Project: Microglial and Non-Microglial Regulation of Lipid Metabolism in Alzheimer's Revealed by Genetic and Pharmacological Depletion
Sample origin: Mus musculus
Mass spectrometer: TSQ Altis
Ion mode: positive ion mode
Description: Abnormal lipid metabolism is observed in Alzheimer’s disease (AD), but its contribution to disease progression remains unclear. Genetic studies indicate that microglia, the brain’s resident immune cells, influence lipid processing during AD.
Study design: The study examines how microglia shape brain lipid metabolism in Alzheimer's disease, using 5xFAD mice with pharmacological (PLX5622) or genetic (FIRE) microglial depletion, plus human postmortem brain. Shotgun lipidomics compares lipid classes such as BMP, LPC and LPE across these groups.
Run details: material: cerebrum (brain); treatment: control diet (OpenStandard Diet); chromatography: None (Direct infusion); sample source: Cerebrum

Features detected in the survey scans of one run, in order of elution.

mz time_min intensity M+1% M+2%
925.4 5.92 1.9e5 - -
609.1 5.92 1.9e5 - -
964.1 5.92 1.8e5 - -
861.2 5.92 1.7e5 - -
612.2 5.92 1.6e5 - -
860.3 5.92 1.6e5 - -
875.5 5.93 1.8e5 - -
977.2 5.93 1.5e5 - -
963.1 5.93 1.4e5 - -
853.0 5.95 1.9e5 - -
971.4 5.95 1.8e5 - -
640.5 5.95 1.7e5 - -
709.2 5.96 1.8e5 - -
951.8 5.96 1.7e5 - -
610.1 5.96 1.5e5 - -
869.3 5.96 1.4e5 - -
916.3 5.97 1.5e5 - -
637.0 5.99 1.7e5 - -
945.3 5.99 1.7e5 - -
650.6 6.00 1.9e5 - -
909.3 6.00 1.8e5 - -
965.9 6.00 1.8e5 - -
922.1 6.00 1.6e5 - -
951.0 6.00 1.4e5 - -
640.9 6.01 1.8e5 - -
988.0 6.01 1.8e5 - -
611.0 6.01 1.7e5 - -
702.8 6.01 1.7e5 - -
655.8 6.01 1.6e5 - -
902.0 6.03 1.5e5 - -
907.2 6.04 1.8e5 - -
837.0 6.04 1.7e5 - -
698.8 6.04 1.6e5 - -
879.2 6.05 1.8e5 - -
650.1 6.05 1.7e5 - -
625.7 6.05 1.6e5 - -
627.8 6.05 1.2e5 - -
958.0 6.07 1.8e5 - -
953.3 6.07 1.6e5 - -
950.6 6.08 1.8e5 - -
